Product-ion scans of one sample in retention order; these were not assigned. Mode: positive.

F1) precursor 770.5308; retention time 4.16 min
[
(770.5298 1.00)
(752.5828 0.04)
(752.5189 0.62)
(380.3344 0.02)
(184.0735 0.23)
]

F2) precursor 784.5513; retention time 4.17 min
[
(784.5488 0.72)
(766.5369 1.00)
(414.2745 0.03)
(413.2704 0.02)
(394.2987 0.07)
(393.2972 0.08)
(383.3347 0.02)
(184.0735 0.21)
]

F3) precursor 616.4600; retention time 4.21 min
[
(616.4529 0.51)
(599.4390 0.03)
(581.4375 0.04)
(557.1646 0.12)
(539.2957 0.02)
(498.1576 0.03)
(369.3510 1.00)
(287.2703 0.03)
(233.2297 0.02)
(229.1949 0.02)
(203.1851 0.02)
(175.1544 0.02)
(147.1145 0.03)
]

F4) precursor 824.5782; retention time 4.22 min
[
(824.5744 1.00)
(806.5638 0.67)
(765.5018 0.02)
(674.4371 0.02)
(184.0725 0.17)
]

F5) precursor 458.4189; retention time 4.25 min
[
(458.4195 0.74)
(441.4157 0.04)
(441.3182 0.14)
(441.2951 0.17)
(440.2614 0.05)
(423.4056 0.04)
(423.3845 0.08)
(423.3598 0.04)
(416.3059 0.07)
(415.2980 0.04)
(399.3301 0.05)
(398.2911 0.51)
(385.2345 0.23)
(351.1714 0.05)
(329.1736 0.15)
(303.1805 0.04)
(286.1756 0.07)
(221.1562 0.05)
(217.0520 0.10)
(174.0450 0.08)
(173.0430 0.08)
(88.1135 1.00)
]

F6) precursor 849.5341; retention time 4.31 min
[
(849.5430 1.00)
(832.6633 0.01)
(832.5343 0.01)
(832.4958 0.01)
(831.5704 0.28)
(830.5612 0.01)
(814.5010 0.01)
(790.5225 0.01)
(790.4999 0.01)
(756.5540 0.01)
(720.3859 0.02)
(665.5320 0.01)
(664.3205 0.05)
(608.2606 0.11)
(590.2396 0.01)
(514.2204 0.02)
(502.2133 0.01)
(478.3236 0.01)
(219.1742 0.03)
(185.0727 0.01)
(184.0728 0.05)
(163.1118 0.01)
]

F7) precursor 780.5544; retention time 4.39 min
[
(780.5652 1.00)
(762.5421 0.03)
(756.5565 0.01)
(721.4952 0.11)
(597.5051 0.12)
(579.4941 0.01)
(573.4854 0.01)
(184.0731 0.05)
]

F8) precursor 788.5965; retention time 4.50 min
[
(786.0060 0.03)
(780.5531 0.03)
(770.5660 1.00)
(770.5204 0.07)
(753.5255 0.03)
(717.5403 0.02)
(451.3751 0.08)
(451.3212 0.03)
(451.2849 0.03)
(449.3461 0.03)
(383.3304 0.03)
(367.3379 0.03)
(338.3454 0.08)
(303.2963 0.02)
(185.0781 0.02)
(184.0721 0.27)
]

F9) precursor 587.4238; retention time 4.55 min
[
(570.4413 0.03)
(478.3309 1.00)
(419.2473 0.13)
(418.7886 0.04)
(418.7600 0.29)
(409.7545 0.06)
(377.1939 0.04)
(370.3643 0.09)
(370.3569 0.08)
(369.3508 0.07)
(359.1848 0.29)
(341.2020 0.08)
(341.1763 0.68)
(250.1842 0.13)
(250.1702 0.08)
(181.0259 0.03)
(166.0615 0.04)
]

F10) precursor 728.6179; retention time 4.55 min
[
(728.6216 0.03)
(391.2838 1.00)
(279.1577 0.10)
(261.1497 0.04)
(167.0340 0.11)
(149.0229 0.31)
(113.1326 0.03)
]

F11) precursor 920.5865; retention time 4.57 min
[
(903.5764 0.03)
(885.5944 0.06)
(885.5502 1.00)
(860.4958 0.15)
(625.5165 0.95)
(583.3310 0.04)
(369.3451 0.05)
(359.2758 0.02)
(341.3081 0.14)
(285.2095 0.04)
(267.2132 0.02)
(243.2106 0.03)
(185.1527 0.02)
]

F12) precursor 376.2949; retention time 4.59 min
[
(376.2935 1.00)
(374.2729 0.17)
(358.3107 0.05)
(341.3049 0.09)
(341.2707 0.05)
(295.2341 0.07)
(256.9633 0.04)
]

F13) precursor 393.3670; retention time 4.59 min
[
(393.3729 0.45)
(281.1631 0.12)
(280.1575 0.07)
(263.1520 0.04)
(262.1506 0.02)
(261.1454 0.02)
(239.1700 0.02)
(169.0373 0.09)
(168.0377 0.18)
(167.0347 0.10)
(151.0496 0.04)
(151.0291 0.62)
(150.0265 1.00)
(149.0228 0.98)
(114.1359 0.09)
(113.1319 0.04)
(109.1022 0.22)
(81.0695 0.02)
(71.0872 0.04)
(67.0561 0.04)
(57.0725 0.06)
]

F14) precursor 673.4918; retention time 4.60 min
[
(656.3383 0.20)
(656.2930 0.04)
(655.3461 0.12)
(338.3527 0.18)
(336.3349 0.26)
(335.2332 0.06)
(335.1134 0.28)
(184.0723 1.00)
]

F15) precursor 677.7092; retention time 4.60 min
[
(340.3490 0.54)
(339.3454 1.00)
(338.3410 0.53)
(323.3214 0.06)
(322.3185 0.11)
(321.3152 0.05)
(305.3105 0.02)
(304.3088 0.04)
(303.3040 0.03)
]

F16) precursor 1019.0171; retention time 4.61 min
[
(1019.0135 0.16)
(681.6821 0.87)
(344.3497 1.00)
(343.3477 0.04)
]

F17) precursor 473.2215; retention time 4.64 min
[
(473.2209 0.46)
(417.2539 0.03)
(417.1590 1.00)
(361.1928 0.06)
(361.0965 0.10)
(335.1789 0.03)
(305.0327 0.04)
(229.0021 0.04)
(210.9909 0.02)
(165.0307 0.04)
(147.1160 0.03)
(147.0204 0.09)
]

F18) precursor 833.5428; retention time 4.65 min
[
(833.5426 1.00)
(820.5421 0.01)
(815.5929 0.02)
(798.5026 0.04)
(760.4533 0.01)
(742.4478 0.03)
(704.3901 0.07)
(686.3787 0.01)
(648.3286 0.10)
(592.2663 0.17)
(580.3383 0.01)
(562.3281 0.02)
(524.2727 0.03)
(498.2246 0.03)
(486.2217 0.03)
(417.1578 0.10)
(380.1744 0.01)
(346.1737 0.01)
(219.1747 0.09)
(217.1592 0.02)
(184.0732 0.01)
(163.1115 0.03)
]

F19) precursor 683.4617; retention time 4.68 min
[
(683.4584 0.70)
(666.5022 0.05)
(666.4381 0.03)
(643.2881 0.04)
(630.5021 0.03)
(623.3127 1.00)
(622.3074 0.26)
(621.2899 0.06)
(567.2555 0.14)
(566.2535 0.04)
(511.2045 0.06)
(511.1818 0.07)
(510.1887 0.09)
(509.1727 0.03)
(455.1257 0.02)
(454.1218 0.04)
(336.1843 0.04)
(280.1127 0.03)
(59.0621 0.02)
]

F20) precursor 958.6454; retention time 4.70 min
[
(958.6400 0.48)
(621.3080 1.00)
(565.2448 0.10)
(509.1832 0.08)
(335.1765 0.02)
]

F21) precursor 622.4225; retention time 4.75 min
[
(620.3115 0.04)
(566.2507 0.74)
(565.2462 0.12)
(510.1884 1.00)
(509.1848 0.38)
(454.1257 0.29)
(453.1227 0.17)
(434.1579 0.09)
(433.1543 0.05)
(398.0631 0.05)
(397.0609 0.05)
(336.1807 0.17)
(335.1772 0.14)
(280.1182 0.14)
(279.1147 0.16)
(272.2093 0.12)
(271.2056 0.09)
(241.0630 0.03)
(224.0548 0.10)
(223.0522 0.19)
(216.1464 0.04)
(215.1431 0.05)
]

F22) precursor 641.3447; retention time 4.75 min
[
(641.3448 0.16)
(624.3178 1.00)
(623.3127 0.07)
(568.2557 0.17)
(567.2523 0.06)
(512.1936 0.17)
(511.1920 0.12)
(510.1867 0.03)
(456.1296 0.03)
(455.1271 0.04)
(337.1847 0.02)
]

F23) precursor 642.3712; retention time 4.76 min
[
(625.3212 1.00)
(624.3163 0.05)
(569.2573 0.13)
(568.2524 0.05)
(513.1944 0.11)
(512.1949 0.09)
(511.1907 0.04)
(456.1289 0.03)
]

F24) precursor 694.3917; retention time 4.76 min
[
(694.3965 1.00)
(692.1022 0.01)
(687.7001 0.01)
(621.3044 0.16)
(579.5329 0.20)
(565.2756 0.01)
(565.2455 0.02)
(509.2009 0.03)
(433.1445 0.01)
(407.2654 0.02)
(279.1124 0.01)
(184.0731 0.01)
(74.0978 0.09)
]

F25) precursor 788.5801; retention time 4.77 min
[
(788.5775 0.48)
(770.5665 1.00)
(184.0730 0.23)
]

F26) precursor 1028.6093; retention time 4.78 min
[
(1028.6115 0.12)
(638.3350 0.36)
(621.3085 1.00)
(565.2475 0.08)
(509.1846 0.04)
]

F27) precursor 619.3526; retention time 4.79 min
[
(602.4999 0.89)
(565.2404 0.86)
(509.1871 1.00)
(215.1524 0.18)
]

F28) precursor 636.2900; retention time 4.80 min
[
(621.3121 0.65)
(619.2957 1.00)
(563.3060 0.02)
(509.1888 0.16)
(337.1703 0.08)
(281.0894 0.07)
(268.1150 0.06)
(265.1030 0.06)
]

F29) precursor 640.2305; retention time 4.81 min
[
(623.3145 1.00)
(622.3131 0.10)
(567.2535 0.28)
(566.2500 0.09)
(511.1911 0.27)
(510.1882 0.17)
(509.1847 0.03)
(455.1288 0.06)
(454.1259 0.06)
(337.1837 0.04)
(336.1806 0.05)
(335.1774 0.03)
(281.1212 0.02)
(280.1177 0.03)
(279.1148 0.03)
(272.2093 0.02)
(224.0551 0.02)
(223.0519 0.03)
]

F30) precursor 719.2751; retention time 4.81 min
[
(719.2756 1.00)
(716.9573 0.01)
(701.5634 0.01)
(677.2521 0.01)
(659.4046 0.01)
(659.3724 0.01)
(659.2570 0.02)
(623.3153 0.02)
(617.3712 0.03)
(599.3651 0.02)
(511.2033 0.01)
(511.1877 0.01)
(510.1748 0.01)
(465.3456 0.05)
(463.3284 0.01)
(455.1336 0.01)
(454.1220 0.01)
(453.1004 0.01)
(385.1124 0.01)
(369.3540 0.02)
(367.0970 0.01)
(184.0728 0.17)
]

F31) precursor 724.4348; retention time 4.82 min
[
(724.4350 1.00)
(719.2744 0.01)
(683.2307 0.35)
(667.1987 0.03)
(622.3108 0.02)
(621.3140 0.04)
(509.1815 0.01)
(369.3471 0.01)
(104.1338 0.01)
(104.0716 0.02)
(103.1308 0.05)
(103.0860 0.01)
(102.1285 0.15)
]

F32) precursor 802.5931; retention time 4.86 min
[
(802.5906 0.30)
(784.5825 1.00)
(184.0740 0.17)
]

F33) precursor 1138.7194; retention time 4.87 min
[
(1138.7219 0.21)
(638.3348 0.54)
(621.3080 1.00)
(565.2476 0.06)
(509.1855 0.04)
]

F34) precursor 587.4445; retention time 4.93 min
[
(587.4481 0.65)
(527.4196 0.37)
(369.3510 1.00)
(287.2703 0.03)
(259.2425 0.02)
(250.1777 0.06)
(243.2048 0.02)
(193.1911 0.02)
(161.1320 0.05)
(159.0765 0.24)
(147.1136 0.03)
(98.0613 0.02)
]

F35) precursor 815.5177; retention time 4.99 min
[
(798.5042 0.52)
(797.5853 0.46)
(580.3391 0.16)
(362.1719 0.07)
(353.2303 0.03)
(219.1742 1.00)
(184.0727 0.10)
]

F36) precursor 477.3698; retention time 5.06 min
[
(460.3009 0.21)
(459.3802 0.16)
(445.3891 0.15)
(445.3684 1.00)
(427.3659 0.25)
(417.1712 0.20)
(409.3422 0.10)
(403.3536 0.21)
(365.1764 0.14)
(363.3111 0.19)
(335.1745 0.24)
(315.1904 0.09)
(305.0294 0.13)
(235.1649 0.11)
(217.1249 0.14)
(193.0922 0.07)
(171.1170 0.10)
(147.0777 0.12)
(137.0608 0.09)
(71.0889 0.06)
(59.0715 0.08)
(59.0630 0.53)
]

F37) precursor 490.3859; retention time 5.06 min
[
(490.3850 0.99)
(473.3175 0.05)
(473.2883 0.08)
(473.2708 0.06)
(473.1405 0.16)
(455.3944 0.06)
(455.3417 0.15)
(449.3907 0.06)
(448.3517 0.08)
(430.3705 0.06)
(410.3594 0.14)
(409.3794 0.06)
(391.2892 0.26)
(371.2419 0.39)
(361.1541 0.15)
(327.2582 0.05)
(305.0898 0.05)
(291.1639 0.06)
(100.1334 0.05)
(100.1133 1.00)
(83.0871 0.12)
(55.0565 0.05)
]

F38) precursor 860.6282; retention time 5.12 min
[
(802.5907 0.66)
(801.4984 0.02)
(784.5813 1.00)
(184.0738 0.11)
]

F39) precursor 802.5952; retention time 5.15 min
[
(802.5903 0.34)
(784.5800 1.00)
(184.0735 0.18)
]

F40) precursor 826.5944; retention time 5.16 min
[
(826.5887 0.59)
(808.5805 1.00)
(184.0732 0.17)
]

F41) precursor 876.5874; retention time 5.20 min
[
(859.5286 0.17)
(858.5961 0.04)
(599.5014 1.00)
(313.2733 0.05)
]

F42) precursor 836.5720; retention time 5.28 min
[
(818.5784 1.00)
(778.5377 0.02)
(777.4964 0.02)
(776.4863 0.03)
(576.5088 0.03)
(184.0737 0.22)
]

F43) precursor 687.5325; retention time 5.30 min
[
(687.5403 1.00)
(669.5136 0.11)
(631.3192 0.08)
(585.1944 0.37)
(585.1854 0.12)
(585.1674 0.10)
(432.0873 0.09)
(370.3575 0.14)
(369.3410 0.06)
(287.1531 0.04)
(184.0744 0.26)
(119.0938 0.02)
]

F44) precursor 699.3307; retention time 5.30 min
[
(682.4169 0.28)
(664.5226 0.19)
(664.5045 1.00)
(383.3401 0.18)
(370.3575 0.35)
(369.3594 0.17)
(184.0742 0.34)
(183.8838 0.05)
(161.1337 0.09)
]

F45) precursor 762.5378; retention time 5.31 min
[
(762.5419 1.00)
(745.5210 0.01)
(745.4786 0.11)
(744.6060 0.03)
(744.4443 0.02)
(731.5370 0.05)
(731.5027 0.02)
(727.5276 0.03)
(701.5457 0.04)
(689.3998 0.14)
(689.3760 0.05)
(633.3588 0.04)
(633.3290 0.13)
(633.3131 0.04)
(632.3285 0.13)
(220.1783 0.27)
(219.1719 0.43)
(203.1417 0.03)
(184.0726 0.15)
(180.1069 0.01)
(179.1105 0.02)
(163.1146 0.04)
]

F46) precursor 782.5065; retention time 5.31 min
[
(765.5616 0.04)
(765.5214 0.09)
(764.6155 0.03)
(764.5554 1.00)
(747.5560 0.09)
(747.5164 0.14)
(746.4980 0.03)
(729.5084 0.10)
(589.4858 0.05)
(564.3407 0.49)
(508.2726 0.04)
(491.2919 0.03)
(453.3222 0.04)
(383.3284 0.47)
(369.3490 0.12)
(367.3357 0.04)
(346.1768 0.27)
(303.1718 0.02)
(260.1643 0.14)
(219.1740 0.44)
(217.1580 0.26)
(184.0737 0.40)
]

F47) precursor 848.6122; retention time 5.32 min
[
(789.5016 1.00)
(665.5073 0.65)
]

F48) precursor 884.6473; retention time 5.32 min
[
(884.6406 0.53)
(866.5817 0.02)
(848.6385 0.02)
(826.5930 0.52)
(808.5784 1.00)
(184.0730 0.12)
]

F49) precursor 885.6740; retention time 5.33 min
[
(867.6275 0.03)
(827.5956 0.83)
(826.6136 0.05)
(823.5511 0.02)
(809.5840 1.00)
(808.5776 0.10)
(625.5123 0.14)
(185.0762 0.02)
(184.0726 0.13)
]

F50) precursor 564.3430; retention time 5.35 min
[
(564.3419 1.00)
(547.3982 0.06)
(534.2602 0.01)
(529.4147 0.02)
(529.3906 0.03)
(529.3668 0.01)
(413.3303 0.07)
(346.1768 0.41)
(345.0539 0.01)
(267.2700 0.02)
(263.1279 0.02)
(260.1638 0.23)
(219.1738 0.53)
(203.1433 0.02)
(195.0613 0.02)
]

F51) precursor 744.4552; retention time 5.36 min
[
(744.4624 0.19)
(727.5353 0.05)
(726.5347 0.05)
(709.5047 0.03)
(688.3946 0.47)
(684.4952 0.03)
(632.3341 0.48)
(576.2537 0.03)
(526.3010 0.03)
(520.2011 0.05)
(383.3323 0.05)
(370.3645 0.04)
(369.3476 0.13)
(367.3362 0.04)
(354.3602 0.03)
(353.3622 0.04)
(353.2324 0.04)
(219.1736 1.00)
(203.1416 0.03)
(184.0739 0.11)
(179.1044 0.04)
(163.1117 0.08)
]

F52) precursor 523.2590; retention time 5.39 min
[
(523.2604 1.00)
(253.1217 0.04)
(215.0825 0.04)
(159.0811 0.30)
(159.0201 0.05)
(147.0818 0.01)
(144.0581 0.01)
(141.0752 0.02)
(133.0650 0.02)
(131.0854 0.05)
(129.0705 0.01)
(121.0648 0.02)
(115.0673 0.01)
(107.0496 0.06)
(57.0733 0.01)
]

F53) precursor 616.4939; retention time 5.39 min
[
(616.4894 0.44)
(599.4766 0.09)
(598.4651 0.09)
(581.4427 0.10)
(557.1572 0.08)
(383.3418 0.03)
(370.3462 0.02)
(369.3513 1.00)
(341.1694 0.07)
(287.2699 0.04)
(243.2057 0.04)
(233.2266 0.03)
(231.1267 0.04)
(213.0872 0.04)
(201.1638 0.03)
(195.0595 0.03)
(189.1599 0.03)
(161.1345 0.05)
(147.1165 0.06)
(135.1179 0.04)
]

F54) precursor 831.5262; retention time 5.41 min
[
(814.5256 0.12)
(813.6097 1.00)
(811.5982 0.03)
(811.0508 0.02)
(786.5024 0.87)
(772.5583 0.03)
(772.5220 0.08)
(772.4851 0.02)
(771.5561 0.02)
(758.4780 0.02)
(702.3737 0.02)
(660.3892 0.03)
(648.5532 0.03)
(568.3438 0.14)
(540.2708 0.03)
(401.1926 0.02)
(350.1693 0.06)
(219.1728 0.16)
(186.0795 0.06)
(185.0768 0.08)
(184.0744 0.19)
(163.1128 0.04)
]

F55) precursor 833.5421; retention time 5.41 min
[
(833.5312 1.00)
(816.5385 0.08)
(815.5735 0.09)
(798.5079 0.41)
(788.4987 0.10)
(774.5222 0.74)
(773.5493 0.08)
(770.5114 0.35)
(742.4454 0.06)
(704.3938 0.11)
(686.3758 0.05)
(650.5391 0.47)
(649.5263 0.14)
(648.3264 0.08)
(580.3384 0.17)
(564.3442 0.06)
(552.3429 0.39)
(524.2755 0.14)
(219.1735 0.48)
(217.1580 0.05)
(184.0726 0.16)
(179.1061 0.09)
]

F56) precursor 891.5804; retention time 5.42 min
[
(891.5792 1.00)
(874.5484 0.02)
(873.6419 0.02)
(848.5738 0.02)
(832.4988 0.08)
(831.5529 0.02)
(804.5605 0.08)
(804.5297 0.03)
(799.5067 0.32)
(782.5337 0.04)
(782.5059 0.04)
(743.4325 0.06)
(742.4517 0.03)
(614.5284 0.10)
(581.3574 0.05)
(564.3891 0.02)
(564.3378 0.10)
(524.2717 0.03)
(413.2645 0.04)
(362.1757 0.03)
(346.1762 0.05)
(219.1738 0.17)
]

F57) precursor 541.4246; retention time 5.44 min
[
(541.4182 0.56)
(383.3378 0.07)
(383.3184 0.28)
(369.3631 0.48)
(369.3474 1.00)
(328.2044 0.04)
(327.2093 0.18)
(175.1519 0.19)
(121.1184 0.05)
(111.0944 0.05)
(89.0621 0.07)
]

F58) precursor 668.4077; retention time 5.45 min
[
(668.4070 0.23)
(651.3790 1.00)
(650.4811 0.06)
(633.5023 0.10)
(595.3180 0.35)
(539.2563 0.09)
(533.4094 0.05)
(493.3923 0.04)
(370.3495 0.02)
(369.3571 0.14)
(365.2528 0.04)
(339.2828 0.04)
(271.2100 0.02)
(253.1250 0.07)
(231.0759 0.06)
(215.1464 0.07)
(159.0798 0.08)
]

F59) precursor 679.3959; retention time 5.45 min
[
(679.3900 1.00)
(677.2968 0.01)
(677.2435 0.01)
(648.4326 0.01)
(621.3467 0.03)
(370.3509 0.03)
(369.3549 0.04)
(340.3567 0.12)
(311.1151 0.01)
(310.1681 0.01)
(235.0671 0.01)
(185.0752 0.01)
(184.0701 0.01)
(59.0634 0.07)
]

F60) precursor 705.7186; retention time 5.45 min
[
(705.7225 0.57)
(703.2537 0.09)
(688.5050 0.04)
(688.4188 0.04)
(522.4642 0.03)
(520.1901 0.03)
(370.3561 0.09)
(369.3519 0.06)
(366.3749 1.00)
(349.3468 0.06)
(349.3300 0.02)
(341.1758 0.02)
(340.3576 0.74)
(337.1354 0.03)
(331.3380 0.05)
(219.2116 0.04)
(219.1754 0.02)
(185.0752 0.05)
(184.0722 0.64)
]

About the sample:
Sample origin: Rattus norvegicus
Sample: treatment: caloric restriction 40%; method: reversed phase LC-QTOF; feeding state: Fed; material: plasma; time: 52 weeks of diet; genotype: high capacity runner
Data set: Metabolomics Workbench ST000758 - GNPS - Effects of caloric restriction in HCR/LCR rats
